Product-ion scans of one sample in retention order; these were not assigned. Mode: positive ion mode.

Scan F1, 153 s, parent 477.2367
475.190 6
461.280 7
460.281 24
459.278 100
423.229 7
416.207 8
355.188 6
353.218 11
327.200 8
315.154 8
309.184 10
294.867 7
288.147 7
279.123 6
275.138 7
265.166 9
251.110 7
233.013 6
209.117 6
197.107 6
193.056 6
177.110 27
175.096 13
175.067 7
165.956 6
159.075 7
150.072 7
147.008 6
137.058 9
133.083 42
133.048 12
132.102 7
131.052 11
103.058 8
103.042 6
95.054 6

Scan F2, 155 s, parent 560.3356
557.278 10
545.302 8
544.307 13
543.299 100
510.003 7
503.339 9
481.256 7
480.469 8
451.186 7
437.237 8
383.238 9
367.184 7
365.137 8
334.184 8
301.100 7
284.101 7
269.104 7
267.162 10
265.058 7
261.127 8
242.095 7
239.152 7
239.098 9
239.033 8
234.065 7
226.115 7
217.071 9
191.022 7
167.068 15
155.068 7
133.083 13

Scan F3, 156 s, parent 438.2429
438.240 100
400.137 36
385.167 41
378.215 36
342.143 39
320.188 36
311.086 38
267.155 48
263.062 43
245.127 41
240.098 46
226.098 38
223.091 38
221.082 41
210.038 41
198.138 36
197.074 23
158.094 36
127.042 41

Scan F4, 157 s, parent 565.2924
563.143 60
562.647 93
562.336 60
562.298 63
547.308 53
546.323 50
521.253 73
507.514 93
482.194 80
446.759 77
392.152 67
385.159 77
371.145 80
365.133 100
344.135 63
337.109 60
336.168 63
326.947 63
325.142 63
323.146 63
321.128 77
297.142 67
292.116 70
283.152 47
256.089 63
231.054 63
223.115 73
221.133 67
218.095 63
199.063 67
191.102 73
140.051 73
137.084 70
137.058 80
136.099 80
133.043 80

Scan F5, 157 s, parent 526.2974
526.292 100
524.272 20
523.260 20
517.248 11
497.775 11
492.008 11
485.542 12
433.193 12
411.128 12
410.971 11
397.132 11
390.127 12
365.136 10
360.075 11
352.219 11
313.090 15
311.044 11
302.119 12
299.092 12
283.148 16
279.113 11
277.117 11
269.078 15
268.154 21
267.156 19
241.147 14
219.062 12
213.039 12
201.088 11
199.080 13
181.051 10
177.056 13
167.068 8
131.044 11

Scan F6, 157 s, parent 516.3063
511.855 4
503.305 30
501.281 8
500.279 41
499.274 100
498.762 4
468.461 5
449.541 5
437.222 4
411.253 4
365.179 4
349.183 10
346.130 4
327.208 5
325.715 5
309.190 5
305.156 6
305.090 4
302.049 4
272.132 4
271.114 5
267.161 9
266.082 4
261.132 9
239.148 4
222.993 4
217.105 9
201.119 3
199.093 6
195.122 4
181.052 5
177.111 9
155.072 8
133.084 13
115.044 4
99.043 4

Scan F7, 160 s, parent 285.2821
283.151 97
265.251 34
265.143 25
257.256 45
251.125 25
247.241 45
241.091 25
240.234 32
225.228 26
222.000 25
215.202 45
205.151 26
201.020 28
195.105 40
193.092 27
184.082 25
173.152 34
164.152 26
163.044 27
159.138 48
153.124 72
149.130 34
145.121 64
143.105 28
135.115 55
131.105 39
125.096 71
121.102 40
117.086 28
115.076 35
114.101 26
111.078 36
107.083 38
103.073 100
101.060 37
94.072 25

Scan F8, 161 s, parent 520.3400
520.332 75
517.284 5
505.301 10
504.306 49
503.306 100
485.292 8
459.263 5
415.258 5
397.240 7
372.091 5
371.223 5
337.099 6
327.188 7
325.140 10
309.191 11
309.122 5
292.071 5
283.174 9
279.149 5
266.170 8
265.159 11
262.115 5
257.108 6
246.052 5
230.740 6
223.136 5
221.137 13
203.083 5
201.110 5
177.111 42
175.091 4
158.977 6
151.098 5
136.036 5
133.085 22
130.078 5

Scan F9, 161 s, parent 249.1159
249.112 100
247.086 7
247.025 8
233.180 8
228.111 7
228.045 11
221.122 11
221.079 8
205.092 9
204.077 6
194.129 7
192.065 7
190.095 5
189.150 8
189.085 6
187.071 14
168.060 7
159.076 14
157.064 14
155.048 7
145.057 7
144.061 7
143.112 7
142.073 7
141.068 12
140.056 7
132.084 7
132.056 5
131.082 8
129.065 6
128.063 7
123.078 7
118.040 8
114.086 7

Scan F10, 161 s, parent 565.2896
565.281 100
563.206 9
563.137 7
562.109 4
561.308 4
548.359 3
548.322 3
547.332 4
545.314 7
498.507 4
484.272 3
414.266 4
413.075 2
405.115 4
385.198 4
368.186 3
365.143 3
351.119 3
347.159 4
337.136 2
337.105 5
323.142 3
321.119 5
305.150 3
296.053 3
273.091 3
268.162 3
265.139 5
251.938 3
230.021 5
220.055 3
197.023 3
181.055 3
167.063 4
133.082 3
129.107 4

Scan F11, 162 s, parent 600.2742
588.320 4
587.327 27
535.621 3
533.222 3
521.225 3
481.256 4
445.242 4
437.178 3
405.191 4
387.163 3
343.114 4
331.188 3
307.069 4
269.134 3
268.122 7
267.120 71
263.152 3
253.100 4
252.137 3
251.124 9
250.112 17
249.111 100
233.118 4
221.117 4
219.095 7
204.073 5
193.089 6
189.086 5
187.075 4
179.058 4
177.117 3
171.077 4
159.080 6
157.061 4
151.032 3
129.065 5

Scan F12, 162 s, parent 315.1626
313.214 6
313.136 19
305.156 6
301.086 7
297.144 16
295.133 7
291.117 6
282.137 6
280.137 10
279.135 100
279.056 6
253.122 6
251.104 10
244.039 8
242.091 10
237.088 24
226.092 6
225.092 42
212.073 6
211.073 44
202.107 6
194.067 11
191.080 6
174.106 7
163.077 6
152.063 8
149.060 22
148.090 6
139.109 7
133.063 11
130.070 7
128.058 9
117.069 10
106.042 7
105.032 34
98.980 8

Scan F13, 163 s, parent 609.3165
609.308 100
607.785 4
607.346 4
607.233 14
606.357 5
606.226 3
590.333 4
589.347 6
588.316 4
576.267 4
536.666 4
525.282 3
519.004 4
436.177 3
409.231 4
393.180 3
379.228 4
366.139 2
365.136 4
355.160 4
353.169 3
337.103 3
307.171 3
303.043 3
295.137 3
281.123 4
267.159 7
255.019 4
237.082 3
212.071 3
207.135 3
191.033 3
167.077 4
133.086 4
132.081 3

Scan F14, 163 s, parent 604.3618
600.324 6
589.319 8
588.331 15
587.324 100
572.826 8
562.986 7
446.103 6
423.196 7
406.036 6
405.193 12
393.202 6
365.128 13
355.154 6
345.135 6
315.075 6
313.140 6
293.125 6
269.130 6
268.100 6
259.107 6
250.109 8
249.114 8
239.147 12
239.033 6
232.104 7
189.091 7
181.041 6
177.117 6
161.062 6
155.076 6
151.037 6
131.080 10
129.103 6
125.058 7
117.091 6
113.063 10

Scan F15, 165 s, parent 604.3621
602.840 6
600.860 8
600.806 7
589.335 13
588.327 40
587.325 100
567.202 6
550.969 7
538.760 7
531.768 7
499.287 6
487.177 6
405.195 6
398.143 6
365.138 15
364.161 6
359.249 6
349.175 9
343.107 6
320.156 7
317.214 7
305.153 8
271.116 7
267.085 6
263.134 7
245.130 7
225.112 6
217.080 6
199.098 6
197.101 6
195.125 6
177.109 6
163.021 7
133.085 9
120.081 6
110.095 6

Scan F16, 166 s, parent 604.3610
594.309 8
589.336 19
588.401 10
588.332 37
587.329 100
525.297 8
499.270 14
467.046 10
455.252 10
444.199 8
419.462 8
412.028 11
365.136 13
360.113 10
352.185 8
349.179 13
345.128 8
328.214 8
307.161 8
305.157 15
291.083 8
283.170 8
267.151 14
259.047 8
239.145 10
225.142 10
209.151 9
199.102 8
195.086 8
181.055 9
155.067 11
142.991 8
133.083 20
129.049 9
120.079 8
111.045 8

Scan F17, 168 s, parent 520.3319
520.330 82
516.159 7
507.503 10
504.306 46
503.306 100
499.480 7
460.299 7
459.263 10
455.101 7
439.702 9
415.256 23
404.232 7
397.241 7
353.216 7
321.174 7
309.194 8
259.082 8
221.140 9
220.117 8
219.097 7
217.077 7
216.951 7
202.093 7
198.049 7
190.995 7
186.062 9
182.086 8
181.052 9
177.108 29
136.092 7
134.084 13
133.085 30
129.067 7
123.078 7
103.075 7
99.042 7

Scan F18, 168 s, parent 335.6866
335.686 11
333.243 13
328.174 23
327.678 17
327.172 100
326.200 13
324.692 17
319.280 14
318.220 15
318.146 14
316.183 27
305.149 13
303.319 14
296.153 14
279.173 17
277.101 14
274.133 14
264.079 16
261.136 18
258.043 12
252.129 17
246.093 12
241.131 12
237.064 16
230.110 20
208.095 14
197.071 14
164.076 13
161.062 15
152.065 13
151.091 13
150.061 13
139.110 14
125.069 12
123.113 11
120.079 12

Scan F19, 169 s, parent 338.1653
338.160 100
336.656 8
335.683 7
331.205 6
327.672 17
327.171 20
317.912 8
317.164 7
306.102 7
301.155 5
263.178 8
257.242 7
241.097 7
240.995 7
230.115 7
214.103 7
210.118 10
197.125 7
187.094 8
175.112 8
167.072 7
159.085 8

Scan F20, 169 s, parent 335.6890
334.166 34
333.167 23
328.185 22
327.670 34
327.170 100
324.686 20
321.213 19
319.168 19
318.092 24
317.175 21
316.683 19
316.184 27
315.124 23
313.158 28
311.075 20
303.132 20
277.057 20
256.006 19
249.109 21
237.037 22
233.072 17
231.099 20
230.118 21
219.121 26
203.077 23
189.044 20
160.059 24
152.060 26
149.062 19
137.070 23
133.084 22
126.060 28
121.075 19
109.028 20
107.079 21

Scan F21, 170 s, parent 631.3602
629.325 96
629.206 33
613.347 29
598.611 24
587.332 35
543.292 34
534.633 24
526.285 39
494.308 27
481.259 27
449.182 26
438.244 24
433.268 25
393.213 47
391.184 25
380.092 24
349.183 54
307.178 24
297.152 26
283.170 25
261.135 88
245.140 24
243.120 27
239.147 26
224.939 27
221.133 27
217.102 37
199.094 51
178.098 25
177.109 100
172.120 25
155.070 60
133.085 74
129.055 27
125.065 26
109.103 23

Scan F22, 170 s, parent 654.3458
654.337 100
652.135 6
651.381 11
651.196 7
637.831 6
618.597 8
618.340 8
513.187 8
401.060 6
367.172 6
353.182 7
343.101 5
340.140 6
339.123 10
337.108 6
335.158 6
328.156 6
321.114 6
318.032 6
309.162 12
308.109 7
306.158 6
305.039 6
298.140 6
284.168 7
278.068 6
238.094 6
197.129 6
197.079 7
182.051 5
181.047 14
98.974 6

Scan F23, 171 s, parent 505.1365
505.130 100
490.210 4
487.256 6
454.287 6
432.093 6
423.090 7
393.223 6
369.229 6
345.975 6
343.137 6
335.199 6
335.144 6
267.157 5
263.107 8
226.965 6
209.154 5
194.082 8
182.051 6
181.050 5
177.161 6
165.127 6
163.021 7
156.090 6
152.053 7
151.037 7
123.073 6
121.064 6
120.081 12
115.059 6
96.080 7

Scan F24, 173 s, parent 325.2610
323.144 16
323.117 8
308.113 7
303.287 13
295.134 16
290.179 7
286.278 11
285.277 55
268.271 10
267.265 15
265.114 9
252.086 10
227.127 8
215.198 9
207.046 8
189.084 8
185.117 10
182.106 8
175.096 10
173.149 13
168.179 8
164.135 17
163.131 100
163.070 13
160.049 7
155.073 8
151.071 9
149.052 7
137.059 14
125.136 10
123.118 7
117.072 7
116.969 8
107.070 19
102.046 7
94.041 7

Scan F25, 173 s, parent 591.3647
591.357 78
564.053 8
556.688 11
555.375 9
549.324 14
547.351 13
511.167 8
503.298 20
485.301 12
428.164 8
415.258 16
397.243 12
357.161 8
353.228 13
339.178 8
330.668 9
323.116 8
311.219 8
309.190 18
295.154 8
294.997 8
266.162 11
265.158 20
246.964 9
235.070 16
222.135 11
221.134 17
207.138 11
178.115 12
177.110 100
175.093 13
140.070 8
137.023 8
134.091 8
133.083 58
131.070 11

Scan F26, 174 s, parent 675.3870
675.380 100
673.356 14
668.777 9
608.365 9
587.324 10
528.651 10
512.170 15
500.085 9
499.280 9
479.246 10
437.235 11
437.130 9
375.193 9
365.136 13
353.208 8
349.183 19
345.184 9
337.657 8
331.173 12
309.185 10
308.155 9
304.151 8
287.044 9
283.172 10
241.067 9
239.149 13
221.142 8
181.050 10
177.109 18
173.079 9
155.071 8
133.084 23
131.071 11
127.078 10
117.089 11
105.028 8

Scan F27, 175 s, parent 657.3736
657.367 100
655.608 3
655.421 3
655.338 16
654.987 2
654.415 8
654.339 37
653.414 6
653.333 10
637.394 5
636.388 6
615.930 3
559.200 2
520.151 2
463.251 2
409.103 2
402.195 2
401.196 2
398.246 2
398.175 2
353.164 2
353.085 3
352.200 3
348.171 3
335.144 3
287.145 2
272.178 3
271.123 2
267.153 4
261.131 2
252.083 3
250.146 2
234.174 2
201.077 3
199.091 2
181.049 2

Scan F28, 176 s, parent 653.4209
653.414 70
649.397 4
637.390 13
636.389 17
635.384 100
617.379 5
591.350 4
574.317 4
553.175 4
547.328 6
529.317 5
503.315 6
445.206 4
415.255 7
357.673 4
354.211 6
353.217 6
310.191 4
309.187 11
286.135 4
271.087 3
265.162 9
240.148 3
222.138 6
221.136 11
183.059 4
181.047 6
177.110 12
176.106 4
172.118 4
162.091 3
157.083 3
151.035 5
135.090 5
133.083 18
131.069 3

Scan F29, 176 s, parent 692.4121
692.407 100
677.379 7
676.386 23
675.381 49
606.316 5
481.254 4
475.497 4
456.260 4
427.157 4
411.209 3
360.166 3
351.171 4
347.181 4
332.176 4
311.205 4
310.179 4
308.165 5
305.171 5
275.079 4
274.140 3
259.111 4
244.126 3
240.132 3
239.147 3
223.059 3
201.013 3
198.088 3
181.052 5
178.122 3
177.110 5
167.067 4
133.084 4
129.071 4
125.061 3
113.061 4
89.058 3

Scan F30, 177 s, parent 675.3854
675.376 100
673.634 8
673.342 37
667.949 8
631.345 10
587.329 10
570.300 12
548.332 9
495.277 9
463.268 9
437.240 12
433.156 8
395.215 9
382.157 9
365.130 17
362.661 9
342.209 8
310.197 10
305.157 11
268.159 8
261.153 8
261.125 9
253.085 8
252.074 8
239.139 8
225.058 9
223.130 8
218.119 9
183.102 9
177.109 22
175.041 9
140.080 9
133.088 27
121.066 9
111.045 13
99.040 21

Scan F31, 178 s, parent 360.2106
358.168 14
357.669 18
357.169 8
350.184 12
349.685 74
349.186 100
347.168 9
338.192 12
327.681 7
327.156 10
291.090 9
285.166 9
274.134 9
263.149 23
261.130 16
241.138 17
230.113 11
219.122 26
217.101 8
208.102 8
201.088 7
197.109 15
196.099 11
195.122 7
188.101 8
185.114 9
177.111 11
175.097 13
173.081 10
163.074 30
155.071 7
151.090 7
133.085 25
113.063 8
105.032 8
99.044 8

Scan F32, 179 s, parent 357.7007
350.186 15
349.685 37
349.184 100
347.211 14
346.707 15
339.198 5
338.694 20
338.194 29
327.682 8
305.155 6
296.152 6
287.138 6
285.164 11
282.131 7
274.143 9
263.147 5
261.130 11
259.080 5
252.126 14
241.129 6
233.067 10
230.112 17
219.122 7
217.095 5
177.110 5
175.097 7
173.078 6
163.076 8
161.063 7
155.066 5
151.096 7
133.084 26
105.033 6
99.041 6

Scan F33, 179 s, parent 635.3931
635.384 100
632.364 16
631.306 10
570.764 9
557.208 9
547.340 12
543.301 10
529.328 13
517.687 11
495.192 9
441.263 16
416.268 9
404.992 11
397.243 11
357.673 9
353.216 18
327.195 9
310.190 10
309.187 10
283.174 10
282.077 9
268.176 9
265.164 30
238.085 9
233.955 10
221.136 27
219.136 10
205.142 10
197.110 9
193.105 10
177.111 55
166.086 10
134.087 10
133.085 76
131.071 21
117.085 9

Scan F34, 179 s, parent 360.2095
357.665 13
351.700 14
351.199 32
350.188 31
349.682 26
349.181 100
340.200 9
331.167 11
327.202 10
327.179 9
318.162 15
305.156 11
285.162 16
283.173 9
263.147 27
261.127 12
252.125 14
250.149 10
242.136 14
241.134 22
221.135 13
221.103 10
219.122 30
208.094 16
197.108 16
179.123 10
177.114 20
166.093 16
163.074 24
151.098 16
133.086 50
125.059 14
105.033 14
103.044 10
100.053 9

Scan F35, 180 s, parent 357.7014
357.698 11
352.196 9
351.198 22
350.188 20
349.686 42
349.182 100
347.206 12
346.708 22
341.093 11
340.923 10
340.207 12
338.692 16
338.191 33
331.164 9
329.179 11
322.173 9
318.066 9
307.171 13
305.154 11
299.068 9
296.150 9
286.120 9
285.164 14
277.091 12
274.142 18
263.145 30
241.141 24
232.134 9
197.107 15
195.113 13
185.112 13
177.111 28
163.075 16
160.057 9
133.084 22
105.033 19

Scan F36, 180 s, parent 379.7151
377.206 5
372.195 24
371.698 24
371.196 100
369.217 11
368.719 26
362.221 5
361.213 9
360.708 17
360.209 14
350.180 7
349.682 5
349.181 5
347.168 7
337.163 5
327.170 6
318.169 10
304.122 5
297.108 5
274.134 11
264.163 5
262.134 9
261.131 7
238.100 6
230.112 8
219.127 5
216.056 5
210.118 6
209.099 6
207.058 5
202.050 5
196.098 6
174.072 6
144.044 6
133.084 11
99.043 5

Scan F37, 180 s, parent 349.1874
349.186 21
346.703 7
340.711 21
340.205 36
339.200 7
338.693 9
338.192 11
312.191 7
311.093 9
310.086 7
296.149 7
283.170 7
265.156 9
261.134 12
254.138 7
243.153 14
241.134 7
232.128 7
230.110 12
221.140 7
210.113 8
199.125 9
195.111 8
188.103 9
186.116 17
185.114 100
177.115 11
164.106 8
155.066 7
139.074 8
124.081 8
121.993 7
109.063 7

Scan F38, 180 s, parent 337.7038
335.140 6
330.693 8
330.187 13
329.689 46
329.186 100
327.206 9
326.706 11
318.695 19
318.194 32
307.173 7
276.150 7
265.162 9
254.140 18
243.148 11
241.132 9
233.070 12
232.131 16
221.135 17
219.119 9
210.117 18
208.126 7
199.125 18
189.044 6
188.101 24
178.115 6
177.112 41
166.090 8
155.097 20
146.094 10
133.084 45
102.067 7

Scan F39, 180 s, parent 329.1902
326.706 16
320.092 13
319.697 17
319.195 23
318.695 55
318.193 100
313.146 16
311.125 22
309.109 23
295.187 16
292.197 17
286.283 13
285.274 28
285.162 21
276.151 30
268.271 18
243.154 27
237.128 13
232.130 32
226.998 15
221.138 20
210.114 34
209.092 13
199.126 34
199.093 16
188.102 45
178.127 13
177.111 31
175.101 15
168.101 13
167.100 13
166.088 38
155.099 24
149.063 41
144.077 38
133.085 61

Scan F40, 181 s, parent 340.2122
338.195 24
338.174 10
338.108 10
337.668 33
330.186 18
329.686 37
329.186 74
327.215 12
318.201 9
299.078 15
283.175 9
251.068 9
244.148 10
243.147 19
232.126 16
222.151 14
221.136 32
210.116 23
209.105 9
199.123 57
191.035 12
190.119 17
188.106 10
186.115 9
177.138 10
177.112 59
163.073 17
155.099 32
146.092 15
134.088 15
133.085 100
105.032 22
102.067 19

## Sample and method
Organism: Homo sapiens
MS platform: maXis
Sample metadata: material: skin swab
Project: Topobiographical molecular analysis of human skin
